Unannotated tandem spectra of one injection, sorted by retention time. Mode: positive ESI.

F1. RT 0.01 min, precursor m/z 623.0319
623.032=999
540.003=805
477.984=312
558.014=285
475.988=173
393.960=151
455.980=136
415.963=108
413.967=100
541.005=93
331.939=84
351.945=51
289.926=46
457.976=42
478.982=37
353.944=36

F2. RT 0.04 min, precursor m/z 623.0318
623.032=999
540.003=871
477.983=328
558.015=313
475.987=163
393.960=154
455.980=138
415.964=116
413.967=111
541.007=84
331.939=78
351.947=62
289.925=59
457.975=41

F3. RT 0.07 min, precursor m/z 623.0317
623.032=999
540.003=815
477.983=312
558.014=299
475.987=169
393.960=149
455.981=142
413.967=117
415.963=104
541.006=102
351.946=70
331.940=66
457.977=53
289.926=52
353.944=46
373.953=42

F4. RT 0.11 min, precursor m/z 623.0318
623.033=999
540.003=891
477.983=341
558.014=335
475.987=199
393.960=169
455.981=150
415.963=127
413.968=125
541.006=100
331.939=78
351.947=73
457.976=54
289.927=43
353.943=42

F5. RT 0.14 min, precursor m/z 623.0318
623.032=999
540.003=838
477.983=350
558.015=318
475.987=194
393.961=182
455.979=153
415.961=121
413.968=120
331.939=92
541.005=84
351.946=66
457.976=50
289.925=42
353.941=40

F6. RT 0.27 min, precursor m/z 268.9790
104.949=999
110.030=236
186.883=116
112.855=115
186.964=58
211.081=57
221.079=55
95.015=41
188.050=40
156.047=39
193.071=39

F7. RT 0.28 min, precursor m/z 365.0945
365.095=999
120.927=126
202.943=100
347.083=98
244.045=94
104.949=82
204.895=72
186.885=61
186.966=53
305.068=50
203.021=49
363.148=45
164.894=43
155.981=42
222.950=40
180.876=37
116.849=36
187.019=30
202.855=30
156.044=28
212.827=27
169.025=26

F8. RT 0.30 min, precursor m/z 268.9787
104.949=999
211.081=222
110.029=196
176.050=91
83.997=72
156.046=63
210.096=55
153.032=48
148.050=47
213.060=44
141.031=43
183.085=42
221.079=40
186.965=37
165.071=36
239.090=34

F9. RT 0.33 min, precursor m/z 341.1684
244.107=999
147.041=679
245.092=375
70.013=369
130.012=296
341.169=145
227.079=131
98.015=76
246.096=69
110.028=66
126.017=58
195.046=56
148.044=54
83.996=49
127.047=41
116.029=41
195.085=37
166.067=35
129.065=33
189.057=30
153.031=29
181.066=26

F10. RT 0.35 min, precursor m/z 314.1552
217.093=999
70.013=346
314.156=162
84.033=154
129.063=150
149.026=121
218.096=110
110.030=99
98.015=62
130.012=62
104.991=52
132.995=52
83.997=47
199.079=45
136.025=41
102.010=37
133.994=36
195.083=36
196.067=36
245.088=34
167.087=32
116.030=32

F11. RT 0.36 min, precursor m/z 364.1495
156.043=999
181.067=922
110.029=592
364.150=326
70.013=293
209.066=219
83.996=162
152.022=96
191.053=87
253.109=83
187.079=82
157.046=69
182.070=69
235.096=64
346.138=35
163.054=31
210.069=29
111.032=27
142.050=27
207.075=26
318.139=21
165.071=20

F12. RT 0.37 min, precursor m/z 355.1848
181.067=999
355.186=794
209.066=348
70.013=340
129.063=186
244.144=163
147.078=161
83.996=160
130.047=159
84.032=133
182.070=70
110.027=58
213.097=51
155.046=50
136.040=50
310.160=46
226.129=42
210.070=38
245.146=35
207.079=29
227.115=29
183.084=28

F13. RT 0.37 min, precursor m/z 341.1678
244.107=999
147.041=840
245.092=717
70.013=456
130.011=288
227.080=155
341.169=113
83.995=77
110.029=74
126.016=70
156.044=67
148.025=63
102.011=61
98.015=59
136.040=58
246.096=51
195.048=51
115.047=48
148.041=48
257.024=47
129.064=44
71.016=36

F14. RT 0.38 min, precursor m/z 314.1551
217.094=999
70.013=363
149.024=291
129.064=248
84.033=203
110.028=161
83.996=122
218.099=87
98.016=83
130.011=75
314.154=74
104.990=73
156.042=67
199.079=53
126.015=47
171.081=47
181.067=39
86.049=39
140.034=39
148.025=37
221.076=36
116.030=35

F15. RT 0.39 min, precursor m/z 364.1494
156.043=999
181.067=879
110.029=587
364.150=289
70.013=255
209.066=196
191.053=112
83.996=109
187.078=99
253.108=80
152.022=72
182.070=68
235.096=67
157.045=55
142.050=45
207.073=27
163.055=25
346.139=25
129.063=24
111.030=23
127.048=23
176.050=22

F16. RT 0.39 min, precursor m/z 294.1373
230.115=999
258.113=389
212.102=311
161.036=229
276.125=206
128.069=122
86.049=115
87.992=110
143.021=106
231.117=98
86.984=91
132.063=76
96.983=64
138.017=62
111.998=57
84.032=53
136.039=52
168.070=52
127.000=50
144.065=43
210.086=41
170.084=40

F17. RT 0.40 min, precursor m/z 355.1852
181.067=999
355.184=790
147.077=344
209.066=317
70.013=303
130.048=251
129.063=239
84.032=225
183.082=219
83.996=198
244.145=169
136.039=103
182.068=89
155.049=75
310.163=72
155.083=67
110.027=58
130.012=49
147.042=42
210.069=41
226.130=38
195.048=37

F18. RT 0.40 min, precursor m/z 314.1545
217.094=999
70.013=447
149.024=403
84.032=393
110.029=367
129.064=299
104.989=176
83.996=141
156.043=141
166.040=115
130.011=106
218.094=105
86.048=98
314.156=96
102.010=86
231.100=75
98.014=70
181.064=70
148.025=68
130.048=67
98.933=63
139.049=62

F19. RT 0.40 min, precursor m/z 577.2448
217.057=999
244.070=347
316.135=319
227.041=315
189.058=296
229.095=278
262.082=209
171.045=189
201.096=169
187.079=166
445.186=122
215.077=108
270.122=107
72.029=104
133.023=100
575.269=98
361.161=96
245.060=93
102.011=91
203.077=87
577.241=86
129.027=83

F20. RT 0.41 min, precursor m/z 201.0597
98.930=999
116.945=534
134.959=393
83.996=160
152.973=155
84.032=151
70.012=69
111.015=60
130.026=59
175.088=53
148.926=49
136.990=48
125.033=39
136.035=36
158.974=32
108.036=31
157.044=29
110.030=28
140.013=27
99.934=27
125.981=26
125.069=25

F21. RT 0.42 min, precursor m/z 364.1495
156.043=999
181.067=953
110.029=715
364.150=283
70.013=260
209.065=212
83.996=168
191.054=121
253.107=80
235.096=79
230.115=78
182.070=67
152.022=53
157.045=52
129.064=45
111.032=43
176.048=40
84.032=38
183.082=37
102.011=33
187.077=32
221.080=32

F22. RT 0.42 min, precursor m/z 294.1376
230.115=999
258.114=475
212.102=315
161.035=289
128.069=176
84.033=161
276.129=160
110.029=157
138.020=150
86.048=144
143.022=128
136.038=121
231.119=121
144.030=109
98.051=107
247.084=95
86.983=94
87.992=92
96.984=89
129.063=82
164.075=76
158.028=71

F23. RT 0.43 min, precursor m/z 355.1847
181.067=999
355.184=637
129.063=354
136.038=350
209.066=321
70.013=303
147.078=262
130.047=254
183.083=234
83.996=212
84.033=174
130.012=140
110.028=121
244.142=102
182.069=90
127.048=89
165.021=78
116.030=78
147.038=74
137.042=64
155.048=62
155.084=60

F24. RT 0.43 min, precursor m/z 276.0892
138.018=999
144.029=396
126.016=187
95.999=133
98.931=82
108.986=77
83.995=69
98.015=61
96.983=56
132.921=48
110.028=47
129.065=46
80.984=43
139.021=39
84.033=39
116.946=37
114.014=33
186.047=31
168.033=31
145.033=23
134.959=21
127.000=20

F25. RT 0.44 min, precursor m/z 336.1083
171.045=999
154.015=490
126.016=224
104.009=175
201.097=154
125.031=129
86.049=114
219.054=102
110.027=99
138.017=96
129.065=95
84.032=84
83.997=79
172.048=78
153.031=62
159.045=59
155.016=54
72.029=52
156.068=49
173.063=47
127.011=42
156.040=41

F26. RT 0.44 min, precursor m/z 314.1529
149.024=999
110.029=766
217.092=682
129.064=593
84.032=456
104.989=351
70.014=236
166.037=221
231.101=221
181.070=212
83.996=210
86.048=190
136.034=169
156.042=139
176.087=131
150.028=129
209.065=111
130.010=97
98.016=94
175.093=94
194.979=92
167.047=90

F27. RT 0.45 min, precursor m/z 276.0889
138.018=999
144.029=366
126.016=243
95.999=197
83.996=125
98.015=86
98.930=72
108.986=68
139.023=61
168.034=44
96.984=42
116.944=34
84.032=33
110.027=26
145.034=25
186.045=22
132.920=22
150.932=21
190.993=21
108.002=21
134.960=20
68.982=19

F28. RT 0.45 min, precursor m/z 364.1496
156.043=999
181.067=871
110.029=674
364.151=291
70.013=215
209.066=193
152.022=189
83.996=183
201.097=141
281.132=131
230.115=126
235.094=94
86.050=87
253.109=81
157.046=77
191.052=71
182.069=70
164.073=63
133.022=55
150.044=51
129.064=50
102.009=46

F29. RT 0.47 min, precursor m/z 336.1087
171.045=999
154.016=467
201.096=158
126.016=147
104.009=147
219.055=135
129.064=107
86.049=97
125.033=93
138.017=86
110.026=82
173.061=67
127.010=57
159.043=55
153.031=52
73.972=50
172.047=49
136.037=45
150.025=45
155.083=45
141.064=43
156.043=39

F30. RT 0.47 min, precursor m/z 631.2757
263.086=999
631.275=379
166.021=165
199.081=153
264.090=133
374.126=84
240.112=78
369.165=75
129.064=64
209.066=63
181.067=61
351.156=58
355.185=56
265.084=42
567.278=36
357.197=32
222.098=31
286.123=30
466.223=28
356.130=26
245.074=25
155.047=24

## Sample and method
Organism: Pseudomonas fluorescens
MS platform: impact HD
Study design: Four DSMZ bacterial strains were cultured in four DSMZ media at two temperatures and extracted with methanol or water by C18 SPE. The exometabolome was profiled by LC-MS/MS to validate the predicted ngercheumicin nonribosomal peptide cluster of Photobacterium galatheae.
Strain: DSM 106121
Medium: DSMZ medium 830
Extract: water
Setting: growth temperature 28 C
Project: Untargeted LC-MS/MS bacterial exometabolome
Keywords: Natural products
